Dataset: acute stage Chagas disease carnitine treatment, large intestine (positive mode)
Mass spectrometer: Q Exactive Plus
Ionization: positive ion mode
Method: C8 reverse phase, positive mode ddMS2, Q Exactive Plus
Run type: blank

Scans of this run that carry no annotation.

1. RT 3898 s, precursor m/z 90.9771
m/z          int
85.8762      5
73.0845      100
65.0391      23
62.9877      5

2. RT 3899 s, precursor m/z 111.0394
m/z          int
97.0098      21
88.0045      100
87.0043      9
79.0181      4
78.9994      16
77.9993      6
60.0450      4
56.9655      5

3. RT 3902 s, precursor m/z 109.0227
m/z          int
109.0225     7
98.0133      3
95.0118      4
88.9527      3
86.0067      100
82.0655      5
77.0015      49
74.9982      3
70.9422      4
67.0546      4

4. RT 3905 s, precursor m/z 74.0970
m/z          int
74.0969      100
57.0454      3
57.0341      20
56.0501      50

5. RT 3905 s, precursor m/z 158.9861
m/z          int
158.9856     12
135.9699     13
117.9595     100
116.0019     26
115.0467     11
97.9916      40
94.9437      14
90.9770      21
76.9334      54
58.9611      29

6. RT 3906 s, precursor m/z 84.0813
m/z          int
84.0811      100
67.0548      1
56.0501      22
55.0549      2

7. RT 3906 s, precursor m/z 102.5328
m/z          int
88.0234      8
79.0183      42
70.0131      38
61.0078      10
59.0610      8
58.0657      3
56.9654      100

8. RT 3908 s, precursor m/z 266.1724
m/z          int
266.1714     100
243.0891     5
243.0523     5
134.0324     4
100.0763     3
95.0859      4
74.0752      3
72.9375      3
58.9610      4
56.9655      11

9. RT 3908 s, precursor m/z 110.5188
m/z          int
99.0132      4
97.0096      7
96.0095      6
90.9480      3
88.0045      36
87.0044      100
78.9992      5
77.9992      52
72.9377      7

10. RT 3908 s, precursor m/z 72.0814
m/z          int
72.0813      100
70.0657      2
57.0579      11
56.0501      2
55.0549      37
55.0185      2
53.0392      2

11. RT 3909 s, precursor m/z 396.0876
m/z          int
396.0865     49
336.0654     100
216.0241     37
172.0343     9
144.0396     9
132.9874     9
104.9925     33
104.0085     15
62.9823      15

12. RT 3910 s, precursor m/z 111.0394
m/z          int
97.0098      22
88.0046      100
87.0045      14
79.0181      5
78.9993      18
77.9992      6
60.0451      3
56.9655      5

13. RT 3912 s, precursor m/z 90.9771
m/z          int
73.0846      100
65.0390      8
63.9472      5

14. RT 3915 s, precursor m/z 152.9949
m/z          int
152.9947     12
129.9788     13
111.9684     100
89.0023      5
88.9527      19
83.0495      8
70.9423      70
56.9654      9

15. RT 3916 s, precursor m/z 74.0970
m/z          int
74.0969      100
57.0454      3
57.0341      18
56.0501      47

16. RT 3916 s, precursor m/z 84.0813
m/z          int
84.0811      100
67.0548      2
57.0535      1
56.0501      21
55.0549      1

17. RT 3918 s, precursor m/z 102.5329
m/z          int
79.0182      46
70.0131      43
61.0077      4
59.0610      6
58.0657      3
56.9654      100

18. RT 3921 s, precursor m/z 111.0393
m/z          int
97.0097      23
88.0045      100
87.0043      12
79.0183      4
78.9993      15
77.9992      5
60.0450      3
56.9654      7

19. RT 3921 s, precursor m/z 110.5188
m/z          int
99.0136      3
97.0097      7
96.0096      5
90.9481      3
88.0045      32
87.0044      100
78.9993      6
77.9992      49
72.9374      6

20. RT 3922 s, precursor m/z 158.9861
m/z          int
158.9860     11
136.0079     12
135.9700     12
117.9595     100
116.0019     31
97.9915      39
94.9437      15
90.9769      24
76.9334      57
58.9611      29

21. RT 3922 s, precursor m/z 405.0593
m/z          int
382.0432     17
346.0205     34
341.2343     26
276.0158     89
234.0049     28
215.9952     100
197.9848     31
173.9845     92
155.9741     28
64.9780      39

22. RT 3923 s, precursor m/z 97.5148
m/z          int
80.0499      4
70.0657      15
69.0453      7
56.9654      100
56.0501      13

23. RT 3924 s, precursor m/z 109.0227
m/z          int
109.0224     6
98.0135      4
95.0118      5
89.0082      3
88.9527      3
86.0067      100
82.0656      5
77.0015      54
70.9422      3
67.0547      4

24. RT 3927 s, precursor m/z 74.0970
m/z          int
74.0969      100
57.0453      4
57.0341      20
56.0501      49

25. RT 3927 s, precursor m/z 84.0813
m/z          int
84.0811      100
82.0654      1
67.0547      2
56.0501      21
55.0549      2

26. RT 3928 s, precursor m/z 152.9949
m/z          int
152.9947     12
129.9788     15
111.9684     100
89.0023      4
88.9527      17
83.0495      7
70.9423      71
56.9655      8

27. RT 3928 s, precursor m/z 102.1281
m/z          int
102.1280     13
88.0234      6
79.0183      47
70.0131      45
61.0079      8
56.9654      100

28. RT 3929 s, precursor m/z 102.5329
m/z          int
79.0183      38
71.0619      4
70.0131      31
61.0078      5
59.0611      4
56.9654      100

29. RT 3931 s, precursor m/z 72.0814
m/z          int
72.0813      100
70.0657      2
57.0580      11
56.0501      2
55.0549      36
55.0186      1
53.0393      2

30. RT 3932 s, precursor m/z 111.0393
m/z          int
99.0137      4
97.0098      24
88.0045      100
87.0044      12
79.0183      5
78.9994      19
77.9992      6
60.0450      4
56.9654      7

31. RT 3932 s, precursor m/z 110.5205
m/z          int
99.0137      4
97.0098      6
90.9480      4
88.0045      33
87.0044      100
78.9993      5
77.9992      53
72.9376      7

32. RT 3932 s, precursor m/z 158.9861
m/z          int
158.9861     11
135.9701     12
134.0122     11
117.9596     100
116.0020     33
97.9916      44
94.9438      15
90.9770      23
76.9334      56
58.9611      37

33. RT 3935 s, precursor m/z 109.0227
m/z          int
109.0227     5
95.0120      5
88.9527      3
86.0067      100
82.0655      4
77.0016      50
70.9421      4
67.0547      3

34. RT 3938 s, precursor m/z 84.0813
m/z          int
84.0811      100
67.0547      2
56.0501      21
55.0549      2

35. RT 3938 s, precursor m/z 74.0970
m/z          int
74.0969      100
57.0454      3
57.0341      21
56.0501      51

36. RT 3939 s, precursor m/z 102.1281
m/z          int
102.1278     12
88.0236      6
79.0183      49
70.0131      44
61.0078      8
56.9654      100

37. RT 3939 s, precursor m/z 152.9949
m/z          int
152.9947     13
129.9787     14
113.9641     3
111.9684     100
89.0022      7
88.9527      18
83.0495      7
70.9423      75
56.9654      7

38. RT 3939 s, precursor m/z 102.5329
m/z          int
79.0183      36
70.0130      31
61.0078      3
59.0609      8
56.9654      100

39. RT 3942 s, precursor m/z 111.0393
m/z          int
99.0131      4
97.0098      21
88.0045      100
87.0043      10
79.0182      4
78.9993      14
77.9992      4
56.9655      6

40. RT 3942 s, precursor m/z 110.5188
m/z          int
97.0097      7
96.0094      6
90.9480      4
88.0046      39
87.0044      100
78.9994      6
77.9992      50
72.9374      7

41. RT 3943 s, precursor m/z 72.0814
m/z          int
72.0813      100
70.0656      2
57.0580      11
56.0501      3
55.0549      35
55.0185      1
53.0393      1

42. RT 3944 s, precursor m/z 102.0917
m/z          int
102.0917     7
88.0235      7
79.0183      51
70.0130      42
61.0078      7
56.9654      100

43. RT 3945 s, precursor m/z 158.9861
m/z          int
158.9860     15
135.9699     11
134.0122     11
117.9595     100
116.0020     27
97.9916      36
94.9437      14
90.9769      19
76.9334      54
58.9611      29

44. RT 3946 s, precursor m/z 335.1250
m/z          int
335.1230     100
295.8271     5
269.8262     4
135.0912     5
117.9864     5
109.1013     5
108.1121     6
91.0544      5
71.9133      8
56.9654      7

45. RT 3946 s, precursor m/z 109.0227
m/z          int
109.0225     5
95.0120      5
86.0067      100
82.0655      4
77.0016      52
70.9422      4
67.0546      3

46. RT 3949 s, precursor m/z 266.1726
m/z          int
266.1717     100
243.0535     7
225.0790     3
155.9736     3
113.9635     3
88.9415      3
72.9374      5
67.0547      4
64.9780      4
56.9653      12

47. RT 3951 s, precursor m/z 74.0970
m/z          int
74.0969      100
57.0454      3
57.0341      21
56.0501      51

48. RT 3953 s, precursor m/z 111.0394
m/z          int
97.0098      20
88.0045      100
87.0042      10
79.0182      3
78.9993      18
77.9992      6
60.0450      4
56.9654      7

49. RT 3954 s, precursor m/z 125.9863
m/z          int
125.9861     7
109.0760     4
102.9705     7
84.9601      100

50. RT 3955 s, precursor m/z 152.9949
m/z          int
152.9947     15
129.9788     15
112.0179     4
111.9684     100
89.0022      5
88.9527      19
83.0495      7
70.9423      69
56.9654      6

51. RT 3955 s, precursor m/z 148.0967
m/z          int
148.0968     100
130.0861     47
123.9646     15
107.0605     16
87.0444      45
85.0289      17
84.0811      58
84.0447      63
58.0657      16
56.9654      14

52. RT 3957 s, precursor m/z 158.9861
m/z          int
158.9858     14
135.9702     13
134.0122     10
117.9595     100
116.0019     27
97.9916      36
94.9436      14
90.9770      23
76.9334      63
58.9611      30

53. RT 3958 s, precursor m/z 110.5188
m/z          int
97.0098      7
96.0092      6
90.9480      4
88.0045      32
87.0044      100
78.9991      5
77.9992      56
72.9376      6

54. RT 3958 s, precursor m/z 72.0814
m/z          int
72.0812      100
70.0656      2
57.0579      11
56.0501      2
55.0549      35
55.0185      1
53.0393      2

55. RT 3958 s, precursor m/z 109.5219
m/z          int
96.0096      4
87.0044      100
86.0067      4
77.9992      54
72.9375      4

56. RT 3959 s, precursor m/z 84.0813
m/z          int
84.0811      100
67.0547      2
56.0501      21
55.0549      2

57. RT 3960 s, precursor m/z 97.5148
m/z          int
80.0498      4
80.0134      4
70.0657      13
69.0453      7
56.9654      100
56.0502      13

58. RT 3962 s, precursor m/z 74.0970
m/z          int
74.0969      100
57.0454      4
57.0342      20
56.0502      51

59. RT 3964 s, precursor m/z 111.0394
m/z          int
97.0097      22
88.0045      100
87.0043      9
79.0182      4
78.9994      12
77.9992      5
60.0449      4
56.9653      6

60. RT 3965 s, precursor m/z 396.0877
m/z          int
396.0863     50
336.0657     100
286.0901     7
216.0235     42
172.0342     8
144.0395     9
132.9869     11
104.9924     32
104.0085     14
62.9823      17

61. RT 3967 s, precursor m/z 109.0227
m/z          int
109.0225     5
98.0138      4
95.0119      5
88.9527      3
86.0067      100
82.0654      4
77.0015      53
70.9423      5
67.9960      3

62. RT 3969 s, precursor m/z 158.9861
m/z          int
158.9858     12
135.9701     12
117.9595     100
116.0019     28
115.0467     10
97.9916      41
94.9438      11
90.9770      25
76.9334      58
58.9611      30

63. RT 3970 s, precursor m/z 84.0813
m/z          int
84.0811      100
67.0547      2
56.0501      21
55.0549      2

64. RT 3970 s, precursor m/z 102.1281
m/z          int
102.1279     17
88.0234      9
79.0183      49
70.0131      46
61.0077      6
56.9655      100

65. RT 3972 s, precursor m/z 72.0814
m/z          int
72.0813      100
70.0656      2
57.0580      11
56.0502      2
55.0549      37
55.0185      1
53.0393      2

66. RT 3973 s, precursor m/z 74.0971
m/z          int
74.0969      100
57.0454      3
57.0342      20
56.0502      50

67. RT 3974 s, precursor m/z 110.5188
m/z          int
99.0140      3
97.0099      7
90.9480      4
88.0046      41
87.0044      100
78.9993      6
77.9992      48
72.9376      6

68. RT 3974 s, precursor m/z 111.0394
m/z          int
97.0098      23
88.0046      100
87.0043      9
79.0183      6
78.9992      15
77.9992      6
60.0449      4
56.9655      6

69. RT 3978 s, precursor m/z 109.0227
m/z          int
109.0224     5
98.0133      5
95.0120      4
86.0067      100
82.0655      4
77.0015      56
70.9422      4
67.0548      4

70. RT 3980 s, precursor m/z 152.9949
m/z          int
152.9947     14
129.9789     16
112.0870     3
112.0181     3
111.9684     100
89.0023      6
88.9527      20
83.0496      8
70.9423      70
56.9655      8

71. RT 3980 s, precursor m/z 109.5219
m/z          int
96.0096      5
90.9478      3
87.0044      100
77.9992      58
72.9375      4

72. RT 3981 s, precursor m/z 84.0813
m/z          int
84.0811      100
82.0655      1
67.0548      2
56.0502      20
55.0549      2

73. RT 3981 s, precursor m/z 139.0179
m/z          int
121.0761     5
113.9640     4
111.0910     3
97.9915      7
66.0587      3
56.9655      100

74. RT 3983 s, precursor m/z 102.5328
m/z          int
88.0234      3
79.0183      41
70.0131      35
59.0609      4
56.9654      100

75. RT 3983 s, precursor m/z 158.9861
m/z          int
158.9857     10
135.9701     12
117.9595     100
116.0019     30
115.0470     10
97.9915      39
94.9438      14
90.9769      23
76.9334      52
58.9611      30

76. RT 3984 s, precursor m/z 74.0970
m/z          int
74.0969      100
57.0454      3
57.0342      20
56.0502      47

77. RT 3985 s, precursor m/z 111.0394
m/z          int
99.0135      3
97.0098      20
88.0046      100
87.0044      11
79.0183      3
78.9993      17
77.9992      4
60.0450      5
56.9654      6

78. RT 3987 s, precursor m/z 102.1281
m/z          int
102.1280     13
88.0234      7
79.0183      46
70.0131      36
61.0080      7
56.9654      100

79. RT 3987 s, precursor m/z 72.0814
m/z          int
72.0813      100
70.0657      2
57.0580      11
56.0501      2
55.0549      34
55.0185      1
53.0392      2

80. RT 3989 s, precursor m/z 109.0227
m/z          int
109.0226     8
98.0136      3
95.0119      5
88.9524      3
86.0067      100
82.0654      5
77.0015      51
70.9422      4

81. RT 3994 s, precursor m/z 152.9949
m/z          int
152.9947     12
129.9788     14
111.9684     100
89.0023      7
88.9527      19
83.0495      6
70.9423      69
56.9655      7

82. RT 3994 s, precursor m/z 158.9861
m/z          int
158.9859     12
135.9699     12
117.9595     100
116.0019     28
115.0468     12
97.9916      40
94.9437      11
90.9769      19
76.9334      54
58.9611      33

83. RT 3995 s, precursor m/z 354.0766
m/z          int
354.0762     100
336.0648     20
244.0783     35
226.0685     12
216.0236     14
132.9870     90
104.9924     23
104.0085     7
72.0812      12
62.9823      16

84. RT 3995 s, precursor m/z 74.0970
m/z          int
74.0969      100
57.0454      3
57.0341      20
56.0501      49

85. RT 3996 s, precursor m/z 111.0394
m/z          int
97.0097      22
88.0045      100
87.0043      12
79.0182      4
78.9994      14
77.9991      5
60.0450      3
56.9654      6

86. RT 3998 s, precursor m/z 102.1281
m/z          int
102.1279     14
88.0234      10
79.0183      45
70.0130      35
61.0079      9
56.9654      100

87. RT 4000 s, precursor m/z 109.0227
m/z          int
109.0224     5
98.0136      4
95.0122      4
86.0067      100
82.0654      4
77.0016      54
70.9423      5

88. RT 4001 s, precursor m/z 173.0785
m/z          int
173.0784     100
154.9900     4
149.9401     29
131.9744     7
131.9298     39
113.9637     5
90.9035      30
86.0967      10
64.9779      4
56.9654      12

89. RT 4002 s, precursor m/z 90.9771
m/z          int
73.0846      100
69.9140      17
69.9100      21
65.0391      10

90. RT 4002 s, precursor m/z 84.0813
m/z          int
84.0812      100
67.0548      2
56.0502      21
55.0549      2

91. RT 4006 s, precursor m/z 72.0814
m/z          int
72.0813      100
70.0657      2
57.0580      11
56.0502      2
55.0549      37
55.0185      1
53.0393      2

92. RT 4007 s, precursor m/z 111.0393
m/z          int
99.0134      4
97.0098      20
88.0045      100
87.0044      10
79.0182      4
78.9992      14
77.9992      5
56.9653      4

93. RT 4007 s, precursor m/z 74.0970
m/z          int
74.0969      100
57.0453      3
57.0342      19
56.0502      50

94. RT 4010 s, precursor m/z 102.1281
m/z          int
102.1280     13
88.0235      11
79.0183      49
70.0131      39
61.0078      7
56.9654      100

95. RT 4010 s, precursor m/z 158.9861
m/z          int
158.9859     11
135.9699     11
134.0122     10
117.9595     100
116.0019     29
97.9916      40
94.9438      15
90.9770      25
76.9334      51
58.9611      28

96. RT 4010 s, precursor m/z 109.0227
m/z          int
109.0225     6
98.0136      4
95.0120      5
86.0067      100
82.0654      4
77.0015      52
70.9422      6
67.9962      3

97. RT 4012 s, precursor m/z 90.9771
m/z          int
73.0846      100
73.0053      6
65.0390      31

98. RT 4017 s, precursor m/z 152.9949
m/z          int
152.9946     12
129.9789     15
111.9684     100
89.0022      6
88.9527      19
83.0496      7
79.0547      3
70.9423      75
56.9654      8

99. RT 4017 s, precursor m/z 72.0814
m/z          int
72.0813      100
70.0657      2
57.0580      10
56.0501      2
55.0549      33
55.0186      1
53.0393      2

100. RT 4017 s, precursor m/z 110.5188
m/z          int
99.0137      4
97.0097      6
96.0092      5
90.9480      4
88.0045      33
87.0044      100
78.9994      5
77.9992      51
72.9375      6
68.9939      3
